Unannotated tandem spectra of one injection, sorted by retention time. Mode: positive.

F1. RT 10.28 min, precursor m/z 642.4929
{"mzs": [640.5873,405.9573,391.3063,387.3203,385.2888,349.2986,342.1993,341.2002,279.1686,268.1912,241.1591,232.0813,229.0703,213.0996,212.0625,211.0603,202.0687,201.0298,200.0572,194.0520,193.0497,175.0406],
 "intensities": [72,68,78,63,78,83,66,186,65,60,60,67,1000,80,168,927,111,127,68,74,235,66]}

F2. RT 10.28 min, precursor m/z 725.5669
{"mzs": [723.5027,585.4797,554.4041,470.3395,340.2028,337.1453,336.1434,334.1305,318.1290,312.1437,295.1391,294.1331,290.1388,276.1262,266.1364,255.0891,250.1375,248.1267,247.1543,244.1342,237.0752,218.1597],
 "intensities": [131,267,246,154,145,140,553,172,193,196,364,1000,477,191,168,171,138,180,151,157,122,119]}

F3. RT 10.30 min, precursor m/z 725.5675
{"mzs": [666.5280,589.5133,586.4847,563.5104,470.3410,316.1208,312.1452,308.1535,295.1382,294.1342,292.1571,290.1426,276.1250,266.1400,250.1481,248.1283,244.1321,237.0773,230.1165,222.1589,220.1321,202.1248],
 "intensities": [99,86,71,69,73,130,199,82,333,1000,87,153,132,124,104,224,144,85,126,67,121,68]}

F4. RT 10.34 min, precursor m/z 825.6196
{"mzs": [770.5530,480.3309,354.1792,353.1782,352.1754,350.1593,336.1676,335.1670,334.1646,332.1471,316.1524,306.1714,289.1608,288.1586,287.1478,270.1432,260.1664,242.1537],
 "intensities": [48,80,52,193,732,45,53,165,1000,57,154,206,39,103,30,39,39,48]}

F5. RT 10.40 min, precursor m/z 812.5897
{"mzs": [810.7969,810.6249,809.7202,752.5595,539.3873,538.3746,537.2531,536.2393,500.4297,468.2992,426.2473,409.2640,380.2442,366.2309,339.2864,338.1761,323.1767,213.1650,210.0819,208.0956,187.1418,174.1372],
 "intensities": [201,207,201,221,381,1000,230,289,200,343,601,247,241,334,207,225,247,319,263,332,198,212]}

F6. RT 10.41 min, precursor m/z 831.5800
{"mzs": [831.5721,829.5809,828.5601,773.5300,770.5531,768.5385,706.5066,705.4953,579.3545,576.5208,538.3698,459.3588,403.2284,352.1730,349.2337,337.1607,335.1660,334.1611,299.0764,297.1357,265.2152,261.2263],
 "intensities": [1000,350,365,82,233,107,87,184,100,70,68,78,78,101,72,99,68,153,72,76,70,64]}

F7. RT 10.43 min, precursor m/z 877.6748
{"mzs": [877.6753,875.6635,875.6005,875.5294,874.5781,874.5157,873.5797,873.5240,817.6212,596.2748,595.2801,594.2753,593.2646,592.2633,536.2562,535.2645,534.2604,516.2529,512.3381,340.2054,310.2828,309.2758],
 "intensities": [1000,58,67,121,380,242,770,302,59,64,404,568,181,92,94,123,227,56,59,51,361,229]}

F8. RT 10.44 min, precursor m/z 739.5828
{"mzs": [737.4768,600.5040,599.4983,575.4243,326.1616,310.1541,309.1533,308.1499,307.1363,306.1317,291.1435,290.1407,288.1208,280.1563,272.1264,263.1433,262.1443,251.0909,244.1352,234.1507,216.1354],
 "intensities": [1000,81,219,38,104,31,192,952,42,129,31,157,66,74,51,33,116,216,112,37,61]}

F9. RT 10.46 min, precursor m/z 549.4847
{"mzs": [549.4855,547.4862,547.3463,546.5105,546.3637,514.4301,513.4269,502.3352,471.3863,457.3561,454.2599,406.3851,403.3706,363.3116,304.9480,296.2555,280.1032,267.1248,259.2100,241.1931,181.0991,175.0746],
 "intensities": [1000,424,65,97,88,222,152,64,123,87,52,94,152,76,67,97,111,134,100,100,115,105]}

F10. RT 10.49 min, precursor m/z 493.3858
{"mzs": [493.3887,459.4753,420.3517,400.0699,383.2697,382.2634,381.3140,381.2619,342.2125,338.1788,308.1121,270.1372,269.1374,265.1706,249.2271,230.1188,223.1333,219.2126,211.0276,199.1441,183.1141,167.1396],
 "intensities": [741,51,38,40,67,177,39,1000,41,37,42,51,245,36,50,41,75,45,39,45,57,48]}

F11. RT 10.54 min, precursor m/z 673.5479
{"mzs": [673.5386,671.6235,671.5162,671.4893,657.5256,622.5211,599.5727,583.2248,574.5356,559.4714,423.2743,397.2159,391.2967,386.2069,374.2608,331.1274,313.2706,283.2294,277.1957,201.0303,200.1565,194.1213],
 "intensities": [1000,265,125,149,85,99,81,82,80,231,90,96,141,87,131,135,119,87,85,90,98,102]}

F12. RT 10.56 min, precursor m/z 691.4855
{"mzs": [691.4794,689.5505,580.3544,579.3583,576.5187,575.4991,568.3890,566.3795,566.3382,565.3381,454.2411,454.2120,453.2166,439.2068,420.3074,410.3139,399.3440,363.1773,327.0722,257.2285,231.1165,177.0895],
 "intensities": [1000,346,146,265,337,464,165,151,301,643,144,238,667,285,147,140,136,218,163,182,163,141]}

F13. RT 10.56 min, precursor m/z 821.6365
{"mzs": [762.6077,761.6056,691.4855,649.4830,610.4685,579.3577,477.3095,453.2940,417.3513,407.2120,389.2052,388.2455,371.2051,350.1975,346.2200,345.2170,323.1683,305.1509,303.2091,271.1443,256.0900,182.0877],
 "intensities": [144,257,114,147,147,152,105,125,114,128,496,255,103,120,315,1000,279,382,126,110,133,101]}

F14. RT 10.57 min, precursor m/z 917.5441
{"mzs": [917.5375,915.6999,915.6183,900.5457,899.5287,884.6596,841.5264,641.2310,610.2755,609.2728,608.2598,607.2421,600.2646,593.2692,592.2645,591.2615,577.5160,533.2421,531.2332,309.2775,211.0634,194.0081],
 "intensities": [241,63,112,85,112,61,62,109,99,597,177,66,66,126,353,1000,68,73,74,82,56,65]}

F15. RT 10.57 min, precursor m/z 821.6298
{"mzs": [819.5703,762.5964,651.5612,649.4676,565.3666,519.3429,481.3393,480.3342,436.2938,435.2807,407.2103,389.2038,388.2450,361.2056,346.2224,345.2166,343.1985,340.1995,315.2095,305.1490,303.2090,177.1650],
 "intensities": [73,74,95,78,75,113,86,168,76,98,90,287,90,79,145,1000,110,81,78,247,74,84]}

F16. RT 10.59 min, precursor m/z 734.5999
{"mzs": [695.5233,590.5165,590.4618,575.4350,425.3260,397.2675,346.1817,345.1807,335.1930,317.1842,312.2333,306.1312,289.1936,288.1345,283.2621,274.2074,273.1956,255.2131,246.1846,209.1500,177.0922,173.1308],
 "intensities": [100,158,106,104,97,107,123,1000,136,343,76,222,105,76,227,87,299,107,81,86,254,74]}

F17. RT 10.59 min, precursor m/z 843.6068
{"mzs": [843.6066,841.6652,841.6175,824.6378,785.5804,784.5966,783.5908,764.6066,762.6169,732.6539,591.7296,453.3057,394.1636,390.1865,357.1230,323.1594,279.2115,278.1401,217.1062,211.1532,199.1557,191.1908],
 "intensities": [1000,95,66,66,58,80,287,73,115,58,81,58,61,60,56,70,58,65,65,76,56,68]}

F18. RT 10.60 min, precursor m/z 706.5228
{"mzs": [706.5252,704.5687,703.5603,692.4863,691.4860,594.3969,589.5168,589.4742,579.3575,566.3439,565.5056,565.3414,564.5038,563.5019,551.4097,550.4178,482.2785,453.2240,392.2767,377.3190,337.2318,306.1289],
 "intensities": [1000,234,422,243,735,603,79,94,206,143,115,351,387,689,145,253,74,91,115,81,108,83]}

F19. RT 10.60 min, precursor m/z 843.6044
{"mzs": [843.6051,840.7130,839.6055,784.5798,783.5808,761.6118,731.4906,630.3807,627.4667,554.3959,438.6661,409.3896,376.1462,362.1518,357.2789,346.1736,305.1537,260.1512,233.1366,218.1256,207.0830,203.1206],
 "intensities": [1000,57,48,179,305,85,61,65,48,49,51,61,90,67,64,72,51,47,49,55,63,52]}

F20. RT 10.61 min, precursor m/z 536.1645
{"mzs": [533.4884,416.0352,373.0811,359.0209,355.1011,355.0647,346.9741,345.9709,344.9781,301.0540,300.0595,299.0606,297.0777,283.0392,282.2770,282.0432,281.0514,269.0039,266.9922,249.1475,241.1514,240.0978],
 "intensities": [43,91,50,159,54,76,61,54,171,135,262,1000,47,86,50,83,214,53,56,60,43,47]}

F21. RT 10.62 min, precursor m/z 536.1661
{"mzs": [534.4662,534.3386,416.0301,415.0283,401.9995,359.0329,345.9740,344.9791,327.9649,326.9688,301.0537,300.0623,299.2032,299.0618,283.0433,283.0303,282.2811,282.0613,281.0517,239.0990,225.0453,221.1112],
 "intensities": [55,62,117,112,62,76,62,68,112,63,101,234,66,1000,62,62,112,51,368,118,138,61]}

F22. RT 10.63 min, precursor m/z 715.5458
{"mzs": [713.6459,713.4684,712.5345,577.5185,575.5117,573.4796,447.2921,317.1882,285.2579,285.0097,253.2190,251.2336,237.0823,227.1068,225.0957,221.0964,219.1352,217.1313,204.1196,200.1641,187.1524,183.1604],
 "intensities": [107,1000,113,234,82,98,80,61,83,60,60,64,75,85,167,73,65,70,62,61,62,66]}

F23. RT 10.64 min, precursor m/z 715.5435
{"mzs": [713.5743,713.4675,712.5912,577.5223,575.4978,573.4959,567.3557,440.2142,411.3578,401.2743,391.3326,275.1732,273.1674,265.1162,247.1984,225.0894,224.0794,202.1749,191.2029,183.1180,183.0838,172.0887],
 "intensities": [92,1000,115,354,92,254,112,113,102,91,99,103,104,103,115,518,97,105,97,92,96,94]}

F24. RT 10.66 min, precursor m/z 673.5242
{"mzs": [671.5933,670.6276,670.5148,656.5034,559.4574,515.3907,497.3779,425.3166,355.2440,353.2704,338.2372,337.2344,281.2042,273.1846,265.1779,263.2426,209.1548,193.1202,179.0891,178.0876,177.1383,177.0878],
 "intensities": [41,37,37,35,59,33,223,114,57,67,156,1000,33,33,514,36,34,549,39,74,37,790]}

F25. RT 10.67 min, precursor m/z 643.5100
{"mzs": [640.5574,623.2786,515.3895,513.2662,498.3854,497.4398,497.3816,398.3241,365.1954,354.2737,353.2561,347.1929,338.2362,337.2321,331.2249,266.2034,266.1805,265.1778,194.1254,193.1194,178.0897,177.0891],
 "intensities": [51,36,39,38,107,55,393,35,304,67,61,51,122,895,36,39,52,91,84,597,63,1000]}

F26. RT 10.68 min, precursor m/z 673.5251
{"mzs": [671.6287,671.5723,658.5497,608.5806,575.5078,559.4807,512.4489,498.3777,497.3848,425.3190,354.2657,353.2652,338.2343,337.2340,266.1801,265.1771,251.0511,243.2077,193.1201,178.0892,177.1599,177.0892],
 "intensities": [105,72,50,53,50,63,55,73,142,97,62,86,129,1000,77,530,48,71,418,154,74,500]}

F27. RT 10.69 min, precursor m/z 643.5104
{"mzs": [641.4879,498.3847,498.3279,497.3802,403.3119,385.3185,365.1908,356.2798,355.2447,353.2614,339.2475,338.2398,337.2342,265.1729,209.1485,194.1241,193.1205,191.1013,185.1310,177.0907],
 "intensities": [36,161,32,403,45,35,183,34,96,61,39,277,785,57,53,49,1000,48,32,738]}

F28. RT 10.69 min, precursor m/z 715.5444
{"mzs": [715.5381,713.5447,713.4709,711.4745,577.5314,573.4846,413.2635,409.4014,351.2486,335.2115,312.1016,288.1585,263.2498,257.2221,252.1184,251.1057,243.1146,225.0937,213.0929,209.1579,204.1133,177.1308],
 "intensities": [127,98,1000,80,110,185,89,95,87,120,92,85,99,171,171,230,80,168,84,80,87,86]}

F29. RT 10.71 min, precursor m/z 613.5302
{"mzs": [611.6033,610.5786,598.5267,558.2093,517.4329,515.4761,433.3537,369.2267,368.2710,354.3816,336.1903,335.1835,285.2184,284.1967,281.2200,256.0966,249.1837,233.1333,201.0705,195.1131,185.1383,169.1012],
 "intensities": [126,109,106,121,106,106,106,110,139,122,111,1000,107,142,119,126,113,114,158,113,114,113]}

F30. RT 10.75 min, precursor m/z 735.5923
{"mzs": [735.5835,732.4321,652.5378,651.5305,545.3892,525.4071,521.3920,511.3806,493.3971,465.3195,410.3048,409.2719,392.2613,391.2595,382.2554,370.3216,367.2743,366.3842,279.1324,256.1697,233.1276,192.0980],
 "intensities": [312,96,124,327,97,103,538,104,179,97,91,221,312,1000,116,88,94,106,149,110,94,93]}

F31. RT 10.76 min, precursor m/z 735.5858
{"mzs": [735.5916,733.4149,732.4240,731.5895,651.5322,624.4725,623.4727,523.3976,521.3973,468.3045,409.2697,393.2663,392.8421,392.2753,391.2604,381.2651,297.1424,285.1362,281.1339,277.2203,251.1404,243.2087],
 "intensities": [317,112,153,126,339,105,185,115,180,106,344,131,144,132,1000,99,134,141,161,109,140,122]}

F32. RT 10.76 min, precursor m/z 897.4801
{"mzs": [895.6643,895.6118,824.3851,767.3408,731.4468,677.0388,676.3508,675.3474,620.2868,619.2961,593.2718,569.3124,567.2466,565.2196,564.2309,563.2281,471.2282,457.1789,416.1715,415.1628,219.1843,219.1157],
 "intensities": [98,81,68,70,123,64,250,405,503,1000,78,64,140,128,342,939,89,82,63,99,94,86]}

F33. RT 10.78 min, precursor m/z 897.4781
{"mzs": [823.4283,732.4160,731.3998,677.3754,676.3506,675.5004,675.3533,622.2881,621.2781,620.2963,619.5002,619.2932,606.2610,565.2337,564.2313,563.2271,475.2883,471.2365,416.1805,415.1831,265.1214,231.1000],
 "intensities": [159,94,111,111,302,89,316,119,103,476,105,1000,92,125,498,808,94,89,78,268,95,140]}

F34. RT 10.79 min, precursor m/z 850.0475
{"mzs": [819.7131,810.0303,808.9951,808.7126,808.0070,807.7221,801.7431,707.5079,705.4796,676.0076,675.9671,497.4125,415.0248,374.9141,372.1072,360.1401,356.0691,331.9311,329.1656,297.0908,272.0977,269.2260],
 "intensities": [101,48,259,36,1000,43,45,67,105,57,82,53,50,38,79,55,44,45,96,58,73,95]}

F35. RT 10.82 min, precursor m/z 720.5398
{"mzs": [720.5389,718.7100,705.4918,678.5547,609.4332,608.4120,579.3636,578.5191,577.5201,565.4285,564.4239,461.3172,452.3242,379.1808,366.1576,341.0200,321.1452,283.2483,278.1336,239.2364,214.1231,184.1093],
 "intensities": [1000,81,102,75,104,404,158,81,127,264,268,81,85,78,83,73,105,75,96,72,82,83]}

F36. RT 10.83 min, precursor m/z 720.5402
{"mzs": [720.5379,706.5172,706.4792,705.5254,703.4850,672.5446,609.4182,608.4169,607.4024,580.3624,579.4461,578.5151,577.5266,564.4264,548.3911,424.2284,393.2787,382.3769,322.1598,274.0889,211.1369,187.1435],
 "intensities": [1000,92,103,77,61,65,242,363,61,78,72,72,73,220,118,61,153,71,89,68,74,75]}

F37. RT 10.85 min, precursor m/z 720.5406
{"mzs": [720.5428,718.6205,705.5028,660.5175,610.4331,610.3903,609.4100,608.4126,579.3976,577.5135,566.4055,564.4323,549.3934,548.3917,496.2957,453.3074,452.2962,437.2860,436.2690,324.1388,309.1308,278.1387],
 "intensities": [1000,44,74,155,54,49,146,784,50,70,47,45,95,224,142,47,55,47,79,77,45,95]}

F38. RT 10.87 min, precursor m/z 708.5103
{"mzs": [706.5273,705.5685,705.5076,693.5125,692.4796,691.4827,590.5273,580.3660,579.3727,567.3657,566.3409,565.3451,454.2199,453.2182,430.3479,411.3581,394.2929,393.3141,357.0635,344.0154,327.0789,313.2346],
 "intensities": [337,92,168,208,181,1000,95,373,296,151,175,740,160,374,103,87,114,85,124,81,95,85]}

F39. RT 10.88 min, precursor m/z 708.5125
{"mzs": [706.5249,706.4335,704.5529,693.4900,692.4919,691.4843,595.4660,594.3942,580.3599,579.3560,567.3478,566.3403,565.3426,564.5108,485.3800,454.2152,453.2197,375.2978,328.0784,327.0747,207.1150,179.1095],
 "intensities": [123,77,77,86,658,1000,79,90,109,347,92,282,655,102,75,87,368,84,161,212,83,93]}

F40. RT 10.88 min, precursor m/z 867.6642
{"mzs": [865.5879,863.6849,829.9978,812.6255,808.9894,593.2824,592.2740,452.2214,445.2665,380.1688,363.1607,362.1598,360.1503,352.1735,344.1467,334.1642,323.1116,318.1684,290.1967,271.1299,254.1554,231.1084],
 "intensities": [146,78,87,94,83,305,122,79,81,729,206,1000,297,212,231,298,113,113,84,105,79,115]}

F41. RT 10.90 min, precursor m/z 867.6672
{"mzs": [865.6853,864.6623,593.2792,586.1849,491.2364,381.1793,380.1727,378.1460,364.1662,363.1620,362.1623,360.1402,358.2081,344.1464,334.1571,332.1453,318.1295,316.1595,300.1545,290.1723,271.1555,257.2249],
 "intensities": [98,99,152,114,119,119,913,94,115,138,1000,183,96,219,146,109,126,271,140,126,94,95]}

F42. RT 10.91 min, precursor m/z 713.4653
{"mzs": [713.4669,694.6783,694.5203,692.4927,683.5400,631.4690,581.3523,580.3611,567.3965,499.4307,430.3360,344.3001,329.1760,309.2792,306.2854,283.2932,279.1866,266.1370,253.0581,239.0577,209.1279,203.1279],
 "intensities": [1000,94,72,99,78,108,84,68,72,75,67,102,69,209,89,88,87,83,79,128,74,91]}

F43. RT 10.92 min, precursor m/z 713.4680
{"mzs": [713.4701,711.6031,711.4562,693.4979,693.4442,692.4768,627.3484,581.3483,569.3823,447.2744,399.2206,360.1537,344.2148,341.3098,339.1722,337.1560,309.2785,283.2622,279.0883,276.2669,265.2545,215.1897],
 "intensities": [1000,53,54,109,68,69,72,61,60,88,79,53,57,54,77,75,195,67,66,83,52,56]}

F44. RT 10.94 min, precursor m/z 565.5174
{"mzs": [565.5204,563.5060,563.3621,562.5127,548.5177,545.5168,539.0334,531.5524,362.2909,328.3302,312.3591,311.3297,310.3239,300.2850,284.2892,283.2785,282.2734,281.2929,259.1670,252.2321],
 "intensities": [1000,328,74,76,93,92,49,72,87,246,53,120,223,76,104,94,525,79,56,127]}

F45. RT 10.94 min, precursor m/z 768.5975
{"mzs": [766.6140,705.4862,587.3156,580.3651,579.5264,576.5269,554.4088,527.4214,497.3905,481.3439,480.3353,442.2826,424.2695,368.2068,351.1902,322.1270,281.1107,278.1454,267.0866,265.0838,238.0740,210.0759],
 "intensities": [159,166,173,269,166,182,491,166,170,201,572,269,1000,549,227,173,171,285,535,281,219,316]}

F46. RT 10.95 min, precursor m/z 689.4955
{"mzs": [689.4953,579.3550,578.3782,577.3674,575.5261,566.3431,565.3450,465.2489,453.2174,391.3269,328.0791,327.0829,241.0894,241.0656,240.0600,239.0542,223.0634,221.0419,215.1773,209.1184,195.0632,187.0353],
 "intensities": [1000,50,84,229,29,29,77,67,33,33,30,28,30,69,53,55,41,41,30,31,30,28]}

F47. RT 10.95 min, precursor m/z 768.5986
{"mzs": [766.5563,765.6069,765.5374,580.3585,554.4106,498.3387,481.3326,480.3360,452.3281,442.2787,425.2794,424.2686,368.2039,350.1955,334.2006,322.1298,294.1341,278.1407,266.1454,250.1473,237.1158,232.1327],
 "intensities": [235,269,292,221,338,342,344,804,299,322,538,842,267,906,605,1000,370,892,267,473,347,267]}

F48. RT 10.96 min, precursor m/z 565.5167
{"mzs": [565.5140,563.5015,563.4590,563.3729,563.3010,562.3944,535.2097,533.4926,521.1832,517.4899,467.1666,356.3494,328.3244,312.3062,311.2971,310.3086,299.3094,284.2912,283.9505,283.2725,282.2831,257.1206],
 "intensities": [1000,382,95,114,73,104,73,88,104,97,105,74,208,69,112,491,83,55,66,199,805,59]}

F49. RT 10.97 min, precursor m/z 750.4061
{"mzs": [712.3814,711.3790,710.3823,709.3800],
 "intensities": [159,518,434,1000]}

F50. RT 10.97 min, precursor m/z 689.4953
{"mzs": [689.4940,687.5865,687.5148,580.3969,579.3717,577.3731,566.3861,565.3401,465.2462,454.2198,453.2197,439.2028,420.2682,404.3748,327.0841,297.1324,241.0695,239.0588,223.1332,223.0609,197.0818,195.0655],
 "intensities": [1000,41,41,70,139,217,34,96,86,74,87,48,39,33,38,64,227,43,32,125,131,100]}

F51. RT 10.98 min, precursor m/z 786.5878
{"mzs": [786.5890,784.5775,709.3629,674.4625,622.5273,413.2609,376.1877,369.2149,336.1746,336.1540,310.2880,310.1588,309.2786,308.1423,301.1779,297.0956,296.9366,290.1486,281.1006,279.0835,244.1261,217.1210],
 "intensities": [1000,172,30,32,26,23,27,28,29,38,30,23,73,30,24,39,34,24,32,58,37,23]}

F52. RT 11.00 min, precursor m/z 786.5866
{"mzs": [786.5868,784.5681,727.5673,725.5385,675.4715,674.4492,673.4932,672.4424,528.0588,396.0864,337.1504,336.1429,323.1537,319.1391,318.1318,310.2863,309.2780,307.2566,281.0980,263.2069,261.0716,189.1587],
 "intensities": [1000,150,25,25,27,77,15,16,19,21,19,64,16,22,19,24,39,20,37,17,14,16]}

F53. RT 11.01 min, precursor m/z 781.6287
{"mzs": [779.6040,672.4406,502.3307,392.2151,356.0796,337.1471,336.1447,334.1244,318.1327,316.1165,309.1492,308.1462,292.1542,290.1373,279.0882,272.1331,246.1472,245.1407,244.1329,237.1126,218.1170,184.0737],
 "intensities": [59,87,75,152,99,188,1000,163,443,272,59,169,87,430,100,63,469,130,385,59,97,318]}

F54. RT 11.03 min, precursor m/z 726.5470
{"mzs": [726.5436,723.5284,706.5112,705.4944,647.5204,646.4723,581.3691,580.3580,579.3682,577.5463,563.5240,522.3679,465.3644,386.2403,374.2325,306.1703,287.2175,276.1225,235.0952,224.0930,210.0784,198.0694],
 "intensities": [1000,67,230,93,74,96,93,173,172,81,86,105,67,84,65,81,85,62,62,77,124,71]}

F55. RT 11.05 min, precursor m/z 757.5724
{"mzs": [757.5695,725.5443,713.3811,712.4058,645.4446,579.3678,553.4523,535.3728,515.2999,505.3307,482.2433,403.1304,309.2126,307.1471,252.1346,239.0656,225.0348,211.1464,205.2022,191.0709,184.0734,165.0987],
 "intensities": [1000,53,80,40,152,38,39,51,55,39,41,44,42,47,42,45,51,43,49,42,42,40]}

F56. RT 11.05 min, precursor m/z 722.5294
{"mzs": [722.5396,720.5939,719.5834,707.5179,706.4980,705.5064,703.4962,581.3718,580.3672,579.3600,522.3547,454.2151,453.2209,439.1964,354.1796,327.0736,324.1458,264.1264,239.1780,236.0958,215.1926,193.1280],
 "intensities": [57,143,84,131,507,1000,87,87,216,951,57,93,315,66,59,157,56,71,87,54,73,78]}

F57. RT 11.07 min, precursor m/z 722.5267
{"mzs": [720.6027,708.5018,707.5371,707.5104,706.5016,705.5067,651.4976,606.5325,593.3714,580.3710,579.3593,577.3595,552.2590,467.2669,456.2221,454.2446,453.2174,451.2048,393.3542,327.0822,291.1598,189.1629],
 "intensities": [98,107,117,127,485,1000,65,59,65,278,707,78,71,69,61,78,149,82,59,95,80,107]}

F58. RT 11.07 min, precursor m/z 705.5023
{"mzs": [705.5114,703.5607,692.4855,691.4775,607.3914,590.4692,589.4840,581.3961,580.3723,579.3596,566.3530,565.3420,563.5085,455.2391,454.2251,453.2173,375.0857,327.0783,325.2010,297.2066,225.0412,197.1315],
 "intensities": [668,997,144,392,99,151,149,101,260,1000,237,281,146,191,127,439,111,371,112,141,104,113]}

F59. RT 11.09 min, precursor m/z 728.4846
{"mzs": [728.4886,726.5430,725.4807,708.6793,589.5646,563.9078,563.5086,523.3660,454.2899,331.1153,328.3149,304.1671,276.1149,238.1059,236.0907,235.0917,220.0722,205.0272,205.0032,203.1777,196.0591,171.1169],
 "intensities": [980,1000,135,101,102,112,95,95,172,104,86,111,96,170,88,93,101,93,95,112,113,89]}

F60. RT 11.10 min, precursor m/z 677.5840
{"mzs": [675.5499,674.5608,613.4678,567.4350,411.3575,403.3208,396.3437,385.3044,378.2984,377.3140,368.2848,367.2994,367.2274,350.2743,349.3426,349.2805,339.2950,331.2925,270.2425,199.1643,191.1027,187.1517],
 "intensities": [617,170,128,129,457,768,140,1000,255,160,437,425,195,126,151,383,306,126,212,168,158,183]}

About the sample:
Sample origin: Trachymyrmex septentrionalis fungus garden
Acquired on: maXis
Sample: extract: dichloromethane/methanol; method: C18 reversed phase, ESI, maXis Q-TOF; material: fungus garden
Study: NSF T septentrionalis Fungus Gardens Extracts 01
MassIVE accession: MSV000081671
